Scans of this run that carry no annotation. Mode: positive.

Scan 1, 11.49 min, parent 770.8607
768.661 (7), 701.514 (18), 498.915 (8), 432.928 (7), 430.917 (16), 362.933 (31), 294.945 (11), 265.963 (7), 227.956 (10), 226.954 (100)

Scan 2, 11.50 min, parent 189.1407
174.130 (24), 174.109 (27), 160.104 (29), 150.124 (24), 149.123 (74), 145.090 (22), 135.103 (32), 134.098 (100), 121.083 (23), 118.064 (22)

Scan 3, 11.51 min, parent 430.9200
429.324 (19), 428.398 (19), 313.899 (13), 311.295 (19), 303.157 (12), 297.148 (13), 226.951 (25), 176.986 (12), 158.966 (100), 135.117 (11)

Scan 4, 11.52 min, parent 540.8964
340.920 (20), 281.102 (19), 239.090 (23), 226.953 (47), 224.079 (20), 219.223 (30), 200.954 (100), 158.964 (28), 135.005 (32), 129.987 (33)

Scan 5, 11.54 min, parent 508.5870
508.586 (100), 484.264 (7), 371.162 (9), 280.952 (5), 270.313 (6), 256.299 (6), 242.291 (5), 177.097 (7), 167.086 (6), 137.056 (5)

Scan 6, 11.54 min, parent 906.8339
701.506 (27), 566.904 (29), 498.907 (77), 430.919 (94), 362.927 (52), 352.911 (19), 317.088 (19), 294.950 (20), 226.953 (100), 158.967 (24)

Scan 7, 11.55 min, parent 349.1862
349.189 (100), 347.188 (27), 288.183 (35), 243.120 (31), 231.135 (22), 230.062 (29), 217.045 (37), 148.068 (33), 129.994 (46), 111.086 (40)

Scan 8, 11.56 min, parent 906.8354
726.783 (13), 701.523 (12), 566.895 (29), 499.912 (13), 498.908 (52), 431.922 (17), 430.917 (97), 362.930 (43), 294.941 (13), 226.952 (100)

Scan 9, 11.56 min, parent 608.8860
541.843 (11), 336.936 (12), 328.244 (16), 327.233 (39), 326.211 (14), 270.979 (13), 265.970 (15), 226.953 (21), 200.954 (100), 135.005 (36)

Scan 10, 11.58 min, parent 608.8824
336.934 (26), 328.233 (19), 327.231 (69), 326.219 (22), 325.211 (35), 270.982 (22), 265.966 (27), 226.955 (29), 200.953 (100), 135.003 (22)

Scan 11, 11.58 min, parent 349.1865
349.184 (100), 347.236 (21), 344.113 (10), 335.186 (25), 329.201 (20), 276.113 (24), 235.149 (26), 212.980 (21), 151.125 (22), 107.044 (21)

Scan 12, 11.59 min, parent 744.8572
742.198 (52), 701.520 (80), 472.906 (63), 469.941 (62), 425.363 (43), 404.919 (41), 336.925 (100), 310.930 (43), 226.954 (89), 200.950 (46)

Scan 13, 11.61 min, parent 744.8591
675.462 (37), 537.912 (37), 474.965 (45), 472.909 (42), 469.935 (33), 430.926 (38), 404.916 (63), 336.932 (40), 265.966 (65), 226.953 (100)

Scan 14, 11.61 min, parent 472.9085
432.427 (21), 226.965 (31), 221.116 (24), 203.069 (20), 200.955 (100), 158.965 (65), 134.018 (24), 129.989 (38), 116.051 (20), 98.036 (21)

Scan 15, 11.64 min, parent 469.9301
467.248 (41), 436.501 (40), 427.216 (43), 226.956 (52), 209.074 (41), 200.954 (53), 197.979 (47), 130.997 (58), 129.987 (100), 90.981 (52)

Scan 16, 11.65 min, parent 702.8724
700.626 (5), 700.466 (6), 699.461 (5), 430.917 (8), 363.929 (5), 362.932 (25), 294.942 (19), 245.740 (4), 226.954 (100), 158.966 (7)

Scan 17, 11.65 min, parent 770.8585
498.910 (8), 430.918 (42), 362.927 (69), 295.962 (8), 294.943 (21), 270.988 (8), 226.954 (100), 158.963 (24), 150.132 (10), 90.981 (9)

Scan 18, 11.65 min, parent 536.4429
265.964 (56), 211.153 (57), 209.136 (100), 197.973 (44), 157.103 (77), 147.117 (50), 145.101 (64), 133.101 (70), 129.990 (69), 105.071 (48)

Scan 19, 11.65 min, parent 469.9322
297.336 (35), 266.980 (32), 246.895 (37), 240.283 (32), 200.956 (100), 197.982 (41), 165.060 (34), 158.964 (71), 134.021 (33), 129.988 (93)

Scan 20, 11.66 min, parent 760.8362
758.636 (21), 757.603 (22), 576.829 (21), 422.889 (28), 420.886 (21), 352.902 (28), 226.952 (100), 218.943 (23), 216.925 (42), 158.964 (49)

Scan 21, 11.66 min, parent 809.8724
472.913 (17), 401.942 (13), 362.931 (9), 336.932 (23), 265.963 (11), 226.953 (9), 200.952 (24), 151.128 (11), 150.129 (100), 135.106 (12)

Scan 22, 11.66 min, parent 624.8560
520.352 (36), 434.902 (46), 336.926 (44), 299.096 (38), 284.915 (34), 276.943 (37), 264.899 (36), 226.954 (100), 197.098 (39), 158.965 (36)

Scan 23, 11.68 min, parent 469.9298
377.198 (31), 271.115 (36), 265.967 (59), 249.108 (34), 237.112 (65), 200.952 (61), 198.961 (37), 158.967 (52), 150.124 (39), 129.989 (100)

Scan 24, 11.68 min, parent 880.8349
608.894 (44), 605.903 (40), 566.890 (56), 542.930 (47), 469.833 (42), 362.926 (65), 235.180 (43), 226.950 (60), 217.106 (100), 135.004 (42)

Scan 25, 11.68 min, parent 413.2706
411.378 (52), 396.351 (45), 371.173 (38), 345.207 (25), 255.121 (29), 249.973 (25), 209.089 (37), 187.126 (32), 164.925 (27), 150.129 (100)

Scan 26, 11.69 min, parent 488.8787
487.347 (41), 465.216 (44), 312.881 (31), 298.934 (35), 288.156 (39), 270.978 (59), 226.956 (83), 216.924 (100), 209.079 (39), 200.955 (66)

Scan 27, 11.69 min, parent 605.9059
603.397 (23), 266.980 (33), 265.962 (58), 226.953 (69), 207.110 (22), 200.954 (100), 197.977 (24), 192.082 (20), 158.966 (34), 129.987 (31)

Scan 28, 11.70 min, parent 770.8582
498.910 (14), 430.922 (61), 363.933 (13), 362.931 (64), 321.162 (8), 294.941 (36), 226.954 (100), 179.068 (9), 158.966 (15), 136.114 (8)

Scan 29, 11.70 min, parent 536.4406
247.146 (58), 223.154 (79), 209.137 (57), 199.151 (93), 171.121 (66), 169.101 (58), 159.119 (100), 133.102 (78), 131.084 (56), 109.103 (61)

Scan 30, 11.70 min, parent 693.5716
693.570 (100), 626.514 (12), 353.273 (20), 352.902 (10), 271.211 (11), 263.156 (10), 226.955 (24), 216.926 (14), 200.956 (13), 161.017 (11)

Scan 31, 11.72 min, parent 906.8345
634.888 (32), 566.898 (47), 499.907 (24), 498.904 (56), 430.915 (100), 362.932 (58), 294.940 (33), 283.114 (29), 227.957 (24), 226.955 (47)

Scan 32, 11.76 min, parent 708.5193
664.459 (60), 663.472 (74), 641.499 (73), 607.405 (53), 551.333 (51), 298.983 (46), 226.955 (98), 216.923 (43), 200.959 (64), 158.965 (100)

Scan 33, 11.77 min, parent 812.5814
701.515 (7), 570.884 (6), 401.960 (6), 336.930 (11), 226.955 (20), 200.955 (8), 151.130 (9), 150.129 (100), 136.114 (6), 135.105 (5)

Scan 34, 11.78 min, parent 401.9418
340.369 (26), 283.225 (25), 255.118 (30), 226.957 (31), 150.126 (36), 136.119 (27), 133.103 (27), 129.989 (100), 123.115 (26), 90.979 (27)

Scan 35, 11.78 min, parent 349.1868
349.184 (100), 347.199 (28), 279.203 (23), 179.116 (49)

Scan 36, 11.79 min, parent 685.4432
685.443 (100), 682.546 (13), 681.567 (17), 401.283 (14), 355.082 (12), 226.953 (22), 200.956 (19), 181.087 (11), 158.965 (11), 150.131 (11)

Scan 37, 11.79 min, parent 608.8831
336.939 (29), 325.219 (20), 271.998 (21), 271.007 (23), 270.980 (30), 265.967 (22), 251.100 (19), 226.953 (30), 200.954 (100), 135.005 (19)

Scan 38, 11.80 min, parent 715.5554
649.574 (41), 648.570 (79), 647.567 (100), 505.340 (31), 442.986 (30), 336.948 (30), 242.931 (33), 226.952 (54), 158.965 (42), 90.977 (29)

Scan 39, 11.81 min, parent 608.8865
489.314 (19), 380.921 (19), 336.938 (59), 327.243 (20), 288.961 (20), 270.982 (45), 265.965 (52), 226.955 (56), 200.956 (100), 135.002 (28)

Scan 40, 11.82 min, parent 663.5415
663.536 (100), 510.561 (21), 464.366 (20), 463.367 (75), 336.915 (17), 296.188 (18), 270.982 (18), 268.002 (20), 265.963 (17), 226.957 (39)

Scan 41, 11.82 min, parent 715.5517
648.564 (51), 647.564 (100), 378.924 (29), 375.941 (16), 311.018 (12), 310.941 (13), 266.960 (13), 226.956 (25), 216.925 (13), 197.135 (13)

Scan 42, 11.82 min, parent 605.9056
336.930 (38), 327.236 (15), 325.212 (14), 265.964 (35), 262.950 (16), 226.953 (58), 200.956 (100), 197.975 (15), 158.963 (35), 129.988 (20)

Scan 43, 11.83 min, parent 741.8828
490.873 (25), 404.921 (27), 401.941 (62), 393.946 (22), 362.924 (27), 336.930 (100), 265.966 (49), 226.954 (75), 200.957 (56), 158.967 (31)

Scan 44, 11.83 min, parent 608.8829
336.930 (19), 336.050 (11), 325.211 (17), 270.979 (19), 270.081 (13), 265.992 (12), 226.955 (26), 200.954 (100), 158.967 (18), 129.987 (17)

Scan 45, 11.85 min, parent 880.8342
754.332 (42), 609.893 (47), 608.884 (53), 595.878 (44), 540.909 (48), 537.923 (70), 472.909 (40), 294.953 (40), 265.964 (51), 226.953 (100)

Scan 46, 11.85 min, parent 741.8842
430.924 (29), 404.922 (24), 401.942 (41), 336.936 (34), 294.944 (26), 265.965 (100), 226.955 (82), 200.954 (40), 158.964 (26), 129.992 (28)

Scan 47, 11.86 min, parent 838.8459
566.893 (18), 498.907 (39), 432.927 (17), 431.917 (16), 430.917 (100), 362.932 (67), 294.939 (15), 226.953 (62), 158.964 (19), 129.987 (21)

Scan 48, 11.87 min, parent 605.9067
430.914 (16), 282.278 (16), 268.964 (16), 265.964 (42), 226.954 (53), 200.956 (100), 197.981 (16), 158.966 (40), 146.110 (20), 129.989 (23)

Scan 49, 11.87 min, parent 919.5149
651.897 (14), 638.863 (15), 430.922 (18), 381.304 (14), 362.938 (16), 294.945 (44), 270.988 (22), 243.946 (17), 227.056 (13), 226.954 (100)

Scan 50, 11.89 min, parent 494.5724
494.569 (100), 459.247 (10), 439.788 (8), 429.123 (8), 347.154 (8), 331.063 (11), 242.280 (8), 239.090 (8), 218.914 (8), 173.058 (8)

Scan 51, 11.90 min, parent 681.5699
681.576 (100), 615.525 (20), 474.916 (19), 405.280 (18), 351.029 (17), 311.938 (17), 284.989 (18), 270.979 (23), 226.951 (17), 200.955 (19)

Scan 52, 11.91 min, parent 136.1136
136.113 (37), 134.097 (17), 122.093 (32), 121.118 (8), 121.090 (100), 120.082 (64), 119.087 (7), 107.072 (10), 106.066 (21), 105.070 (12)

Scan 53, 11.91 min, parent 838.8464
566.895 (20), 553.458 (15), 500.927 (10), 498.910 (18), 431.922 (21), 430.920 (100), 362.931 (49), 294.941 (40), 265.968 (12), 226.953 (49)

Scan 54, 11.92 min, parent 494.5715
494.572 (100), 491.495 (16), 491.151 (17), 361.101 (19), 323.234 (19), 223.097 (15), 193.082 (16), 188.032 (18), 158.965 (25), 123.051 (16)

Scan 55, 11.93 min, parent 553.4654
553.463 (100), 551.657 (9), 458.748 (9), 336.926 (11), 296.338 (10), 282.321 (17), 230.935 (9), 177.163 (9), 153.057 (9), 129.990 (9)

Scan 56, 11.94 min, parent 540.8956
538.604 (16), 521.596 (17), 326.905 (14), 265.967 (11), 254.288 (11), 226.957 (16), 200.955 (100), 175.947 (13), 158.961 (17), 135.003 (19)

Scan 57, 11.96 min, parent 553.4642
553.465 (100), 551.360 (12), 492.555 (15), 465.508 (13), 366.910 (12), 283.325 (11), 226.960 (13), 216.927 (13), 200.953 (14), 158.966 (13)

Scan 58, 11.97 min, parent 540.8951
538.613 (26), 507.328 (19), 295.147 (14), 293.195 (12), 270.980 (21), 253.883 (12), 226.954 (12), 200.955 (100), 135.003 (38), 132.984 (27)

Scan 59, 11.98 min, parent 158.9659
146.092 (93), 145.976 (43), 145.077 (100), 144.082 (54), 131.061 (40), 117.065 (41), 103.054 (56)

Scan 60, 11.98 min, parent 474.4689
472.490 (35), 233.088 (35), 231.105 (44), 230.935 (42), 202.990 (32), 200.954 (66), 158.962 (37), 136.012 (39), 135.004 (100), 107.964 (42)

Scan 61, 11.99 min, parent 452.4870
452.485 (100), 371.175 (7), 326.344 (7), 290.797 (6), 229.248 (7), 228.233 (9), 200.207 (10), 187.040 (12), 102.093 (7), 90.975 (7)

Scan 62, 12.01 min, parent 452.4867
452.488 (100), 256.268 (12), 251.088 (8), 247.130 (11), 228.230 (9), 219.176 (9), 178.991 (9), 140.149 (8), 135.009 (10), 123.942 (8)

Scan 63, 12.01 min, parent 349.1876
349.190 (100), 347.203 (16), 317.194 (22), 308.157 (17), 230.062 (23), 217.165 (29), 190.983 (21), 136.112 (24)

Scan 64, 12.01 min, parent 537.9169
535.601 (44), 465.555 (30), 282.283 (75), 226.954 (38), 221.981 (30), 211.102 (32), 200.956 (100), 200.167 (31), 131.999 (36), 129.990 (47)

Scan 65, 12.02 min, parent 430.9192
429.278 (8), 429.172 (8), 373.235 (7), 312.306 (7), 227.957 (7), 226.955 (45), 212.040 (7), 161.017 (8), 158.966 (100), 90.977 (13)

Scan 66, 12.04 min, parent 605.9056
603.408 (27), 302.136 (23), 284.902 (24), 266.008 (22), 265.964 (84), 226.955 (37), 200.955 (100), 197.977 (21), 157.034 (21), 129.988 (21)

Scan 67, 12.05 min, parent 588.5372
588.539 (100), 494.266 (11), 381.306 (10), 366.907 (17), 344.852 (12), 298.917 (20), 276.947 (10), 247.055 (10), 226.980 (10), 136.112 (10)

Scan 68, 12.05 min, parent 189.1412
189.145 (26), 173.115 (22), 160.108 (33), 150.125 (24), 149.119 (81), 146.093 (23), 135.101 (40), 134.100 (100), 121.089 (21), 91.055 (22)

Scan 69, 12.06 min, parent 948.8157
894.312 (35), 813.878 (39), 744.863 (36), 741.894 (40), 634.879 (43), 362.935 (33), 265.974 (32), 226.956 (100), 216.927 (38), 158.978 (36)

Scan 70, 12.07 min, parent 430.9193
315.156 (8), 261.136 (9), 243.073 (11), 226.952 (36), 167.070 (7), 159.968 (14), 158.965 (100), 123.044 (8), 121.107 (9), 90.983 (8)

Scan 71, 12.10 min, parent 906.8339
634.884 (14), 566.895 (43), 499.945 (14), 498.904 (53), 431.923 (31), 430.918 (100), 362.933 (40), 294.948 (20), 226.955 (93), 158.966 (32)

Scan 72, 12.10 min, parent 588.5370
588.539 (100), 554.390 (12), 520.856 (12), 336.931 (12), 317.921 (13), 277.145 (13), 226.954 (15), 218.917 (12), 197.974 (12), 158.972 (21)

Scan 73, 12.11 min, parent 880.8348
786.491 (38), 673.899 (81), 647.553 (40), 634.925 (44), 608.884 (100), 540.898 (85), 430.923 (60), 362.924 (63), 226.955 (66), 217.103 (76)

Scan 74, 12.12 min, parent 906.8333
738.856 (15), 566.898 (33), 498.912 (35), 472.904 (18), 431.920 (22), 430.918 (100), 362.930 (41), 304.972 (17), 294.938 (20), 226.951 (25)

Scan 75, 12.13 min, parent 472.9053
471.324 (51), 417.133 (41), 200.954 (100), 198.964 (33), 172.120 (38), 158.965 (40), 140.965 (31), 137.058 (33), 132.987 (37), 129.991 (45)

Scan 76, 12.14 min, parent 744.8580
540.905 (45), 474.943 (65), 472.910 (58), 469.930 (54), 430.925 (79), 404.925 (59), 401.942 (100), 362.930 (54), 336.935 (48), 226.952 (91)

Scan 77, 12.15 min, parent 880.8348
608.880 (56), 537.918 (26), 472.913 (27), 469.928 (31), 465.233 (30), 430.906 (28), 362.930 (30), 337.975 (27), 226.954 (100), 217.108 (47)

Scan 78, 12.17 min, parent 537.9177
468.294 (21), 404.910 (33), 336.928 (42), 266.969 (20), 265.966 (100), 228.959 (20), 226.955 (41), 200.953 (96), 129.988 (29), 123.113 (23)

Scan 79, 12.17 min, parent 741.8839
635.061 (29), 603.515 (25), 404.924 (28), 401.942 (28), 336.931 (100), 297.010 (26), 265.964 (73), 226.953 (65), 200.958 (36), 158.961 (39)

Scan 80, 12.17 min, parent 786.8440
783.603 (55), 647.551 (100), 602.845 (52), 488.843 (48), 473.338 (48), 462.875 (55), 446.900 (53), 379.929 (75), 243.950 (49), 226.953 (91)

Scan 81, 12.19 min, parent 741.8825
675.595 (42), 506.929 (26), 404.921 (91), 401.941 (32), 381.293 (29), 294.938 (41), 265.965 (100), 226.954 (91), 200.958 (33), 197.982 (37)

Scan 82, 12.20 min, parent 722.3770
702.882 (24), 685.430 (51), 683.352 (35), 682.349 (24), 681.356 (76), 447.923 (29), 430.911 (34), 270.980 (25), 226.955 (100), 158.967 (32)

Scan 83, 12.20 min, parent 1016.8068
676.877 (37), 634.875 (37), 605.908 (32), 472.909 (32), 469.926 (44), 294.946 (46), 273.115 (32), 265.964 (39), 226.954 (100), 158.966 (32)

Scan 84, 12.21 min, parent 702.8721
700.573 (4), 430.918 (22), 366.914 (4), 362.931 (32), 294.942 (14), 228.957 (6), 227.957 (8), 226.955 (100), 158.966 (17), 150.129 (4)

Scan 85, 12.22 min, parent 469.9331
379.168 (15), 332.898 (14), 312.885 (17), 265.971 (23), 200.956 (16), 198.218 (15), 197.983 (15), 193.123 (15), 158.965 (18), 129.989 (100)

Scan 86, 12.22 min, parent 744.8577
608.874 (39), 540.902 (100), 474.946 (71), 472.910 (81), 469.930 (41), 430.918 (41), 404.922 (69), 336.930 (47), 265.965 (56), 226.950 (83)

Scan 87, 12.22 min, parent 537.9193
404.931 (21), 341.162 (20), 336.935 (81), 336.342 (20), 309.259 (21), 265.965 (90), 226.953 (100), 209.135 (21), 200.955 (87), 129.990 (20)

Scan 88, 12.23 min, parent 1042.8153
770.869 (41), 703.881 (28), 702.864 (35), 634.884 (61), 566.889 (50), 498.901 (39), 466.225 (27), 430.919 (100), 226.956 (54), 158.960 (45)

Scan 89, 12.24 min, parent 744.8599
540.897 (71), 474.946 (53), 472.902 (71), 469.935 (96), 404.916 (81), 402.957 (51), 336.928 (100), 265.964 (53), 226.950 (63), 200.952 (51)

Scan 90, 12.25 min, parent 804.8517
718.816 (25), 540.897 (22), 430.916 (39), 362.935 (27), 343.246 (21), 301.216 (22), 278.941 (26), 277.172 (22), 226.957 (100), 158.967 (41)

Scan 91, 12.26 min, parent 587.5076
587.507 (100), 366.982 (8), 336.919 (6), 327.236 (6), 305.249 (18), 304.262 (6), 265.969 (6), 226.954 (19), 218.923 (6), 158.963 (7)

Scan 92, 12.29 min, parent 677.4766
611.495 (17), 610.494 (34), 609.490 (100), 498.891 (7), 362.931 (7), 336.932 (12), 327.231 (42), 270.981 (10), 226.955 (10), 200.954 (29)

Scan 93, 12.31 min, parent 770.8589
768.599 (11), 498.907 (10), 474.894 (9), 430.918 (33), 363.940 (12), 362.928 (45), 294.945 (15), 226.954 (100), 158.967 (10), 129.987 (11)

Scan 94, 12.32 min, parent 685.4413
685.442 (100), 683.636 (22), 682.619 (24), 472.910 (20), 434.880 (20), 226.956 (53), 158.964 (34), 135.002 (21), 122.099 (22), 121.102 (21)

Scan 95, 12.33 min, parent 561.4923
561.490 (100), 559.523 (20), 559.391 (13), 558.504 (11), 521.392 (11), 501.433 (13), 306.251 (11), 247.252 (13), 240.922 (14), 135.073 (12)

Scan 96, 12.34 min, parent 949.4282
746.472 (42), 745.460 (100), 680.964 (25), 677.467 (24), 610.497 (49), 609.490 (58), 587.491 (27), 542.934 (28), 472.903 (28), 226.953 (62)

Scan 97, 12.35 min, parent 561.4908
561.492 (100), 559.520 (18), 559.395 (13), 312.899 (12), 306.256 (12), 279.232 (14), 265.259 (20), 226.953 (15), 200.953 (13), 158.963 (15)

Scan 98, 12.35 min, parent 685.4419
685.444 (100), 683.532 (14), 682.616 (25), 618.553 (19), 531.878 (14), 488.900 (15), 401.259 (14), 226.950 (30), 216.931 (21), 158.962 (27)

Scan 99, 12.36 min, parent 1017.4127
814.463 (33), 746.485 (41), 745.465 (69), 673.904 (37), 610.484 (46), 609.493 (77), 608.894 (38), 540.896 (49), 333.952 (37), 226.955 (100)

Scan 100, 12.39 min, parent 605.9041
556.834 (16), 354.337 (16), 336.934 (18), 333.181 (17), 327.232 (100), 265.962 (42), 226.952 (63), 200.955 (62), 158.964 (33), 129.987 (24)
